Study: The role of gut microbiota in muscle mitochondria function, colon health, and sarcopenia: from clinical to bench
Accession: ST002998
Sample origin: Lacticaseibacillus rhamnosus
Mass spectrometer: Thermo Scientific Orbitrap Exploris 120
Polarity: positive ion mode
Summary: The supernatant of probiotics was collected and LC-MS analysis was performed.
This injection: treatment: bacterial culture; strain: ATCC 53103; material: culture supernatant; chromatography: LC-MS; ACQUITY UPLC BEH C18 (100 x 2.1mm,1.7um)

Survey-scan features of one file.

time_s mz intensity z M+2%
234 445.2 5.3e5 - -
234 306.1 5.0e5 - -
234 365.1 5.0e5 - -
235 88.0 5.4e6 - -
235 390.2 3.4e6 - -
235 393.1 2.4e6 - -
235 800.4 2.2e6 1 -
235 74.0 1.5e6 - -
235 412.1 1.3e6 - -
235 720.4 1.2e6 - -
235 715.9 8.5e5 - -
235 706.9 6.6e5 1 -
235 415.1 6.5e5 - -
235 318.1 8.1e6 1 -
235 317.1 5.6e6 - -
235 343.2 3.7e6 - -
235 797.4 2.5e6 1 -
235 383.2 2.4e6 - -
235 819.4 1.5e6 1 -
235 919.5 9.5e5 1 -
235 520.2 8.6e5 - -
235 677.3 8.5e5 - -
235 854.4 7.8e5 1 -
235 717.9 7.5e5 - -
235 430.2 6.8e5 - -
235 941.4 6.1e5 1 -
235 718.4 5.7e5 - -
235 845.4 5.2e5 1 -
235 462.2 5.1e5 - -
235 845.9 4.9e5 - -
236 629.3 4.0e6 - -
236 333.2 3.2e6 1 -
236 651.3 2.5e6 - -
236 375.2 2.4e6 1 -
236 631.8 2.2e6 1 -
236 642.8 1.9e6 1 -
236 384.1 1.7e6 - -
236 643.3 1.3e6 - -
236 632.3 1.2e6 - -
236 400.7 8.5e5 - -
236 247.1 7.9e5 - -
236 853.9 7.2e5 1 -
236 881.4 6.9e5 1 -
236 880.9 5.5e5 1 -
236 401.2 5.4e5 - -
236 640.3 5.3e5 - -
236 856.4 5.3e5 1 -
237 218.1 6.6e6 - -
237 259.1 6.5e6 - -
237 408.2 5.3e6 - -
237 286.1 1.9e6 - -
237 602.3 1.5e6 1 -
237 590.3 9.9e5 - -
237 378.1 8.9e5 - -
237 740.9 7.2e5 - -
237 776.4 6.9e5 1 -
237 775.9 6.9e5 - -
237 778.4 6.0e5 - -
237 891.9 5.9e5 1 -
237 744.3 5.8e5 1 -
237 892.4 5.4e5 - -
237 767.9 4.9e5 - -
237 276.2 5.1e6 - -
237 348.1 3.9e6 1 -
237 542.3 1.9e6 1 -
237 180.1 1.7e6 - -
237 635.3 1.2e6 1 -
237 740.4 1.0e6 1 -
237 431.2 9.8e5 - -
237 731.8 7.8e5 1 -
237 535.2 7.5e5 - -
237 742.8 7.5e5 1 -
237 417.2 7.1e5 - -
237 732.4 7.0e5 - -
237 833.4 6.3e5 1 -
237 569.3 6.3e5 - -
237 743.3 6.1e5 - -
238 186.1 8.1e6 1 -
238 220.1 2.6e6 - -
238 660.8 1.9e6 1 -
238 686.3 1.7e6 - -
238 660.3 1.5e6 - -
238 661.3 1.4e6 - -
238 652.3 1.3e6 1 -
238 671.3 1.2e6 1 -
238 708.3 1.1e6 - -
238 652.8 9.2e5 1 -
238 232.1 8.8e5 - -
238 564.2 8.5e5 - -
238 568.8 8.4e5 - -
238 671.8 8.0e5 - -
238 169.1 6.2e5 - -
238 589.3 5.9e5 - -
238 663.3 5.8e5 - -
238 721.3 5.7e5 - -
238 833.9 5.5e5 - -
238 604.8 5.2e5 - -
238 567.3 5.0e5 - -
239 440.2 3.4e6 1 -
239 360.7 1.4e6 - -
239 709.4 1.2e6 - -
239 531.3 1.1e6 - -
239 639.3 1.1e6 - -
239 315.2 1.0e6 1 -
239 511.3 7.9e5 - -
239 219.1 7.3e5 - -
239 786.4 6.0e5 1 -
239 601.8 5.4e5 - -
239 725.8 1.3e6 1 -
239 360.2 9.3e5 - -
239 347.2 8.9e5 - -
239 487.3 7.6e5 - -
239 413.2 7.4e5 - -
239 646.3 6.7e5 - -
239 670.3 6.6e5 - -
239 690.3 4.9e5 - -
240 582.3 5.9e6 1 -
240 343.2 5.4e6 1 4
240 723.4 2.1e6 - -
240 248.1 1.9e6 - -
240 729.3 1.8e6 - -
240 723.9 1.4e6 - -
240 714.9 1.2e6 - -
240 726.3 9.9e5 - -
240 861.9 8.7e5 1 -
240 684.3 6.5e5 1 -
240 751.3 6.2e5 - -
240 664.8 5.5e5 - -
240 808.4 5.4e5 - -
240 665.3 5.1e5 1 -
241 274.1 1.9e6 - -
241 935.5 1.8e6 1 22
241 868.4 1.4e6 1 -
241 599.3 1.3e6 - -
241 551.3 1.0e6 1 23
241 957.4 8.8e5 1 -
241 398.2 8.5e5 - -
241 501.2 7.8e5 - -
241 479.3 7.6e5 1 -
241 329.2 7.5e5 - -
241 862.4 7.3e5 1 -
241 1088.5 7.1e5 1 -
241 486.2 6.7e5 - -
241 816.4 6.5e5 1 -
241 561.8 6.1e5 - -
241 555.8 5.3e5 - -
241 853.4 5.1e5 - -
241 544.8 6.0e6 1 -
241 272.1 5.5e6 - -
241 545.3 3.7e6 - -
241 897.9 3.0e6 1 -
241 335.2 1.7e6 1 -
241 899.9 1.7e6 1 -
241 442.2 1.6e6 1 -
241 736.4 1.4e6 1 -
241 900.4 1.3e6 1 16
241 241.1 1.1e6 - -
241 669.4 1.1e6 - -
241 325.0 1.0e6 - -
241 335.7 7.5e5 - -
241 346.2 6.9e5 - -
241 320.1 6.9e5 - -
241 474.2 6.1e5 - -
241 556.8 6.0e5 - -
241 491.2 5.9e5 - -
241 712.8 5.2e5 - -
241 465.2 5.0e5 - -
242 310.1 6.5e6 1 -
242 612.3 4.4e6 1 8
242 556.3 3.6e6 1 28
242 897.4 3.6e6 1 -
242 436.2 3.1e6 1 -
242 699.4 2.4e6 1 -
242 351.2 2.4e6 1 -
242 292.1 2.0e6 - -
242 699.9 2.0e6 1 -
242 527.3 1.9e6 - -
242 647.4 1.8e6 1 8
242 889.4 1.7e6 - -
242 888.9 1.7e6 1 -
242 301.1 1.4e6 1 -
242 447.2 9.0e5 - -
242 806.4 8.7e5 1 -
242 376.2 8.2e5 - -
242 588.3 7.0e5 - -
242 359.2 6.7e5 - -
242 512.3 6.0e5 - -
242 808.9 6.0e5 1 -
242 800.9 5.7e5 - -
242 347.2 5.6e5 - -
242 397.3 5.5e5 - -
242 791.4 5.1e5 - -
243 610.3 7.4e6 1 -
243 259.1 6.9e6 1 -
243 628.3 4.6e6 - -
243 355.2 3.7e6 1 -
243 317.1 3.5e6 - -
243 502.2 1.6e6 - -
243 377.2 6.7e5 - -
243 876.4 5.8e5 1 -
